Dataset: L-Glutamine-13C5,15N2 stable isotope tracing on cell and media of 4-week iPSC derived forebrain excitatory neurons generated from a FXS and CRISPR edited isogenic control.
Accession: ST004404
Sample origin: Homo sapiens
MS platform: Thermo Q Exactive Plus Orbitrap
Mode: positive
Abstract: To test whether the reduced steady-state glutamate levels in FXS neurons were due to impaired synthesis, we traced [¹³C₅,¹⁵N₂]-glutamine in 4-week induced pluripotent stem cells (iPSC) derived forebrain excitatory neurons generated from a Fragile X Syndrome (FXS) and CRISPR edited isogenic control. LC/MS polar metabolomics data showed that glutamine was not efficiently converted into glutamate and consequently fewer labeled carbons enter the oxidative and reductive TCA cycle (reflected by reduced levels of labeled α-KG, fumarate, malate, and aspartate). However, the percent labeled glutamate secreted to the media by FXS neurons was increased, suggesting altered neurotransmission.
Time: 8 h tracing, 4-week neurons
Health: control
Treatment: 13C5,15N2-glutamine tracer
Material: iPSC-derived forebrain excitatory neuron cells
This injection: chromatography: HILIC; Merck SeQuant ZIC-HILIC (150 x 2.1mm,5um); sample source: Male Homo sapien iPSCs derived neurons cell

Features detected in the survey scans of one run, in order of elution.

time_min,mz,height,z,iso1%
2.73,162.058,5.8e4,-,-
2.73,113.091,5.0e4,-,-
2.73,204.102,3.9e4,-,-
2.76,283.122,1.4e5,-,-
2.78,179.126,2.4e5,-,-
2.78,183.076,1.7e5,-,-
2.78,138.091,1.6e5,-,-
2.78,242.284,1.3e5,-,-
2.78,196.097,7.8e4,-,-
2.78,321.087,6.4e4,-,-
2.78,162.076,4.4e4,-,-
2.78,192.102,4.1e4,-,-
2.78,208.170,4.1e4,-,-
2.78,87.100,3.5e4,-,-
2.78,105.070,3.4e4,-,-
2.80,980.277,9.9e4,-,-
2.80,209.103,6.7e4,-,-
2.80,133.076,5.5e4,-,-
2.80,726.257,4.5e4,-,-
2.80,186.222,4.4e4,-,-
2.80,187.098,4.3e4,-,-
2.80,120.102,3.4e4,-,-
2.83,151.096,3.8e5,-,-
2.83,360.127,8.5e4,-,-
2.83,198.124,6.4e4,-,-
2.83,84.064,4.3e4,-,-
2.83,170.129,4.1e4,-,-
2.83,103.132,3.9e4,-,-
2.85,150.055,3.0e5,-,-
2.85,168.123,8.0e4,-,-
2.85,373.100,4.8e4,-,-
2.85,159.077,3.8e4,-,-
2.85,221.074,3.3e4,-,-
2.88,175.087,8.9e4,-,-
2.88,575.107,5.3e4,-,-
2.90,206.139,3.3e5,-,-
2.90,147.055,1.6e5,-,-
2.90,182.081,8.1e4,-,-
2.90,170.093,7.0e4,-,-
2.90,269.211,4.8e4,-,-
2.90,309.227,4.3e4,-,-
2.90,359.094,4.2e4,-,-
2.92,982.276,7.0e4,-,-
2.92,515.129,6.8e4,-,-
2.92,110.097,5.1e4,-,-
2.92,207.124,4.8e4,-,-
2.92,127.062,4.4e4,-,-
2.95,286.958,5.1e4,-,-
2.95,445.120,3.6e4,-,-
2.97,224.114,5.4e5,1,11
2.97,161.071,3.6e5,-,-
2.97,261.121,4.3e4,-,-
3.00,226.107,1.1e5,-,-
3.00,154.072,7.1e4,-,-
3.00,197.129,4.0e4,-,-
3.00,144.077,3.8e4,-,-
3.00,116.082,3.4e4,-,-
3.02,181.108,4.6e5,-,-
3.02,246.134,1.9e5,-,-
3.02,269.149,1.2e5,-,-
3.02,240.143,3.4e4,-,-
3.04,208.154,6.8e5,-,-
3.04,234.134,4.5e5,-,-
3.04,358.091,3.1e5,-,-
3.04,220.010,7.1e4,-,-
3.04,218.103,5.1e4,-,-
3.04,268.177,3.9e4,-,-
3.09,284.961,5.8e4,-,-
3.09,103.132,5.8e4,-,-
3.12,216.123,2.8e5,-,-
3.12,123.067,1.7e5,-,-
3.12,981.278,7.8e4,-,-
3.12,189.066,7.5e4,-,-
3.12,365.207,6.9e4,-,-
3.12,235.137,6.2e4,-,-
3.12,135.081,5.0e4,-,-
3.12,913.187,5.0e4,-,-
3.14,157.170,4.8e5,1,11
3.14,279.091,3.9e5,1,17
3.14,170.118,2.4e5,-,-
3.14,399.027,1.8e5,-,-
3.14,550.628,7.0e4,-,-
3.14,250.107,6.3e4,-,-
3.14,531.408,5.9e4,-,-
3.14,265.129,5.5e4,-,-
3.14,191.180,5.2e4,-,-
3.14,150.128,4.8e4,-,-
3.16,146.060,7.4e5,1,12
3.16,425.137,5.8e5,1,25
3.16,315.112,2.1e5,-,-
3.16,120.048,1.1e5,-,-
3.16,143.118,7.3e4,-,-
3.16,910.255,7.0e4,-,-
3.16,197.038,6.0e4,-,-
3.16,440.054,4.8e4,-,-
3.16,215.158,4.7e4,-,-
3.19,86.097,5.8e5,-,-
3.19,284.197,1.8e5,-,-
3.19,165.085,6.3e4,-,-
3.19,209.158,6.2e4,-,-
3.19,228.146,6.0e4,-,-
3.19,176.118,5.9e4,-,-
3.19,104.037,5.5e4,-,-
3.19,135.117,5.1e4,-,-
3.19,135.092,5.0e4,-,-
3.19,184.133,4.9e4,-,-
3.19,95.024,4.6e4,-,-
3.21,97.040,5.5e5,-,-
3.21,119.061,5.1e5,-,-
3.21,218.175,1.3e5,-,-
3.21,135.067,9.1e4,-,-
3.21,152.107,6.3e4,-,-
3.21,453.343,5.6e4,-,-
3.21,146.154,5.4e4,-,-
3.21,265.155,4.7e4,-,-
3.24,80.050,6.1e5,-,-
3.24,123.065,3.7e5,-,-
3.24,123.046,3.3e5,-,-
3.24,96.045,3.0e5,-,-
3.24,198.113,3.0e5,-,-
3.24,123.048,2.6e5,-,-
3.24,138.055,1.8e5,-,-
3.24,79.042,1.8e5,-,-
3.24,123.070,1.3e5,-,-
3.24,452.185,1.0e5,-,-
3.24,167.084,9.6e4,-,-
3.24,220.108,8.6e4,-,-
3.24,585.259,7.9e4,-,-
3.24,198.128,6.5e4,-,-
3.24,181.097,6.1e4,-,-
3.26,164.082,6.8e5,-,-
3.26,123.049,3.9e5,-,-
3.26,174.113,2.2e5,-,-
3.26,235.119,2.0e5,-,-
3.26,128.107,1.8e5,-,-
3.26,123.011,1.6e5,-,-
3.26,237.135,1.5e5,-,-
3.26,611.160,1.3e5,-,-
3.26,164.093,1.3e5,-,-
3.26,140.071,1.1e5,-,-
3.26,99.067,9.2e4,-,-
3.26,236.129,8.4e4,-,-
3.26,128.144,6.7e4,-,-
3.26,116.127,6.3e4,-,-
3.26,200.128,6.3e4,-,-
3.26,99.075,6.0e4,-,-
3.26,156.991,5.7e4,-,-
3.26,214.144,5.1e4,-,-
3.26,98.073,4.7e4,-,-
3.28,127.087,7.6e5,-,-
3.28,595.187,6.5e5,1,26
3.28,438.206,1.5e5,-,-
3.28,617.169,1.4e5,-,-
3.28,144.138,1.2e5,-,-
3.28,84.056,1.1e5,-,-
3.28,402.212,8.8e4,-,-
3.28,456.126,8.7e4,-,-
3.28,447.119,6.5e4,-,-
3.28,150.091,5.8e4,-,-
3.28,186.222,5.4e4,-,-
3.28,110.097,5.3e4,-,-
3.28,200.237,5.2e4,-,-
3.28,316.175,4.8e4,-,-
3.28,238.144,4.5e4,-,-
3.31,370.140,3.8e5,1,26
3.31,136.087,3.3e5,-,-
3.31,125.082,3.3e5,-,-
3.31,168.090,2.8e5,-,-
3.31,277.118,2.5e5,1,17
3.31,158.081,1.8e5,-,-
3.31,138.103,1.3e5,-,-
3.31,205.064,1.2e5,-,-
3.31,108.056,1.2e5,-,-
3.31,217.010,1.2e5,-,-
3.31,98.080,8.6e4,-,-
3.31,576.204,8.2e4,-,-
3.31,228.123,6.9e4,-,-
3.31,180.113,5.8e4,-,-
3.31,983.275,5.5e4,-,-
3.31,136.112,5.2e4,-,-
3.31,261.121,4.2e4,-,-
3.33,122.072,5.6e5,1,12
3.33,145.097,2.6e5,-,-
3.33,139.098,2.5e5,-,-
3.33,250.093,1.6e5,-,-
3.33,167.085,1.4e5,-,-
3.33,167.087,1.2e5,-,-
3.33,71.061,6.1e4,-,-
3.33,184.108,6.0e4,-,-
3.33,148.043,5.8e4,-,-
3.33,199.054,5.3e4,-,-
3.33,91.095,4.4e4,-,-
3.33,111.075,4.3e4,-,-
3.35,250.051,2.8e5,-,-
3.35,343.307,5.8e4,-,-
3.35,197.129,4.7e4,-,-
3.35,130.098,3.8e4,-,-
3.38,126.066,6.2e5,-,-
3.38,259.108,7.3e4,-,-
3.38,405.199,6.9e4,-,-
3.38,206.067,5.9e4,-,-
3.38,81.070,5.5e4,-,-
3.38,175.119,5.3e4,-,-
3.38,134.118,5.3e4,-,-
3.38,245.101,5.1e4,-,-
3.38,439.209,5.1e4,-,-
3.38,70.049,5.0e4,-,-
3.38,159.157,4.9e4,-,-
3.38,211.181,4.5e4,-,-
3.38,162.076,3.9e4,-,-
3.38,369.428,3.7e4,-,-
3.40,144.066,4.6e5,-,-
3.40,70.066,3.4e5,-,-
3.40,149.082,2.0e5,-,-
3.40,166.050,1.9e5,-,-
3.40,173.038,9.1e4,-,-
3.40,185.129,4.7e4,-,-
3.40,236.164,4.3e4,-,-
3.40,229.045,4.1e4,-,-
3.40,159.077,3.8e4,-,-
3.40,184.133,3.8e4,-,-
3.43,148.097,2.5e5,-,-
3.43,290.102,8.7e4,-,-
3.43,177.077,4.0e4,-,-
3.43,192.102,3.9e4,-,-
3.43,178.036,3.8e4,-,-
3.45,101.035,7.7e4,-,-
3.48,81.045,3.9e5,-,-
3.48,232.118,2.1e5,-,-
3.50,246.170,3.9e5,1,13
3.50,224.038,1.9e5,-,-
3.50,197.103,1.1e5,-,-
3.50,189.123,3.7e4,-,-
3.52,154.050,8.0e4,-,-
3.52,144.085,4.4e4,-,-
3.55,202.108,2.0e5,-,-
3.55,100.051,1.7e5,-,-
3.55,263.102,5.6e4,-,-
3.55,97.992,4.9e4,-,-
3.55,296.052,4.8e4,-,-
3.55,75.058,3.6e4,-,-
3.55,560.470,3.2e4,-,-
3.57,297.000,3.7e4,-,-
3.57,162.113,3.4e4,-,-
3.60,279.101,1.1e5,-,-
3.60,165.077,7.5e4,-,-
3.60,187.108,7.3e4,-,-
3.60,162.103,6.1e4,-,-
3.60,150.077,5.3e4,-,-
3.60,93.045,5.2e4,-,-
3.60,156.150,4.6e4,-,-
3.60,133.064,3.5e4,-,-
3.62,121.040,3.4e5,-,-
3.62,139.050,2.6e5,-,-
3.62,208.060,1.0e5,-,-
3.62,257.103,6.2e4,-,-
3.62,198.076,5.9e4,-,-
3.62,95.024,3.9e4,-,-
3.62,159.100,3.8e4,-,-
3.62,186.149,3.5e4,-,-
3.62,212.164,3.4e4,-,-
3.64,143.082,4.6e5,-,-
3.64,100.022,3.0e5,-,-
3.64,268.118,2.5e5,1,15
3.64,188.092,2.5e5,-,-
3.64,204.124,6.6e4,-,-
3.64,206.093,5.0e4,-,-
3.67,134.081,1.6e5,-,-
3.67,163.112,4.9e4,-,-
3.69,112.040,4.7e4,-,-
3.69,125.090,3.4e4,-,-
3.72,94.066,2.7e5,-,-
3.72,87.056,1.2e5,-,-
3.72,168.946,5.0e4,-,-
3.72,189.991,4.9e4,-,-
3.72,269.211,4.8e4,-,-
3.72,175.054,4.6e4,-,-
3.72,234.149,3.5e4,-,-
3.74,128.954,7.6e5,-,-
3.74,98.097,3.0e5,-,-
3.74,663.453,7.3e4,-,-
3.74,289.029,5.5e4,-,-
3.76,113.071,5.2e5,-,-
3.76,267.047,2.9e5,-,-
3.76,137.082,2.8e5,-,-
3.76,168.059,2.3e5,-,-
3.76,176.092,2.2e5,-,-
3.76,152.071,1.7e5,-,-
3.76,85.040,1.0e5,-,-
3.76,311.028,9.2e4,-,-
3.76,150.073,6.7e4,-,-
3.76,226.180,5.8e4,-,-
3.76,137.046,4.6e4,-,-
3.76,286.310,3.8e4,-,-
3.76,209.165,3.4e4,-,-
3.79,101.071,3.1e5,-,-
3.79,151.098,2.5e5,-,-
3.79,186.076,2.5e5,-,-
3.79,238.107,6.8e4,-,-
3.79,271.075,6.4e4,-,-
3.79,239.070,6.2e4,-,-
3.79,158.165,6.2e4,-,-
3.79,538.163,5.6e4,-,-
3.79,154.061,5.5e4,-,-
3.79,205.108,5.5e4,-,-
3.79,178.086,3.8e4,-,-
3.79,170.129,3.5e4,-,-
3.79,119.061,3.1e4,-,-
3.81,144.928,2.1e5,-,-
3.81,169.063,1.6e5,-,-
3.81,377.146,9.7e4,-,-
3.81,537.167,7.7e4,-,-
3.81,148.039,6.2e4,-,-
3.81,208.133,6.1e4,-,-
3.81,234.918,6.1e4,-,-
3.81,222.099,4.7e4,-,-
3.84,122.060,7.1e5,1,9
3.84,94.066,4.1e5,-,-
3.84,191.082,8.3e4,-,-
3.84,130.098,5.7e4,-,-
3.84,192.138,4.3e4,-,-
3.86,167.082,7.6e5,1,10
3.86,168.073,2.2e5,-,-
3.86,267.064,1.7e5,-,-
3.86,151.052,1.6e5,-,-
3.86,96.056,8.9e4,-,-
3.86,106.066,8.0e4,-,-
3.86,178.098,7.9e4,-,-
3.86,178.109,7.5e4,-,-
3.86,168.081,7.4e4,-,-
3.86,155.093,6.1e4,-,-
3.86,168.054,5.5e4,-,-
3.86,182.118,4.4e4,-,-
3.86,195.088,3.7e4,-,-
3.86,209.092,3.6e4,-,-
3.88,124.087,5.8e5,-,-
3.88,86.097,5.6e5,-,-
3.88,110.072,5.6e5,-,-
3.88,162.055,1.6e5,-,-
3.88,142.098,8.5e4,-,-
3.88,212.033,8.4e4,-,-
3.88,165.066,7.8e4,-,-
3.88,187.098,7.7e4,-,-
3.88,181.097,7.5e4,-,-
3.88,125.038,6.1e4,-,-
3.88,236.073,5.6e4,-,-
3.88,226.119,5.1e4,-,-
3.88,309.112,3.9e4,-,-
3.88,400.887,3.5e4,-,-
3.91,234.134,7.7e5,1,12
3.91,232.154,6.5e5,1,12
3.91,143.154,2.5e5,-,-
3.91,289.046,1.1e5,-,-
3.91,102.067,1.0e5,-,-
3.91,235.080,8.8e4,-,-
3.91,245.101,5.7e4,-,-
3.91,71.061,4.3e4,-,-
3.91,215.077,4.1e4,-,-
3.91,185.129,4.0e4,-,-
3.93,104.037,5.6e4,-,-
3.93,144.077,5.4e4,-,-
3.93,74.072,3.8e4,-,-
3.93,137.046,3.7e4,-,-
3.96,151.116,1.3e5,-,-
3.96,166.975,5.4e4,-,-
3.96,167.118,4.9e4,-,-
3.96,78.956,4.3e4,-,-
3.96,212.165,4.2e4,-,-
3.96,87.045,4.0e4,-,-
3.96,259.191,3.5e4,-,-
3.98,261.121,4.9e4,-,-
3.98,180.044,3.8e4,-,-
3.98,393.297,3.3e4,-,-
4.00,454.164,7.3e4,-,-
4.00,208.097,3.9e4,-,-
4.00,173.092,3.6e4,-,-
4.03,331.129,3.1e5,1,24
4.03,154.123,6.0e4,-,-
4.03,286.958,5.2e4,-,-
4.03,197.129,4.5e4,-,-
4.03,91.095,3.4e4,-,-
4.05,181.109,1.9e5,-,-
4.05,226.180,3.6e4,-,-
4.08,266.080,6.9e4,-,-
4.08,217.119,5.1e4,-,-
4.08,167.154,4.2e4,-,-
4.08,139.062,4.1e4,-,-
4.08,208.170,3.4e4,-,-
4.10,529.179,7.0e4,-,-
4.10,195.113,5.4e4,-,-
4.10,295.112,5.1e4,-,-
4.12,139.018,1.7e5,-,-
4.12,141.077,8.7e4,-,-
4.12,357.088,6.4e4,-,-
4.12,432.120,6.1e4,-,-
4.12,708.511,6.0e4,-,-
4.12,379.070,4.8e4,-,-
4.12,75.058,4.7e4,-,-
4.12,74.080,4.1e4,-,-
4.15,112.087,7.5e5,-,-
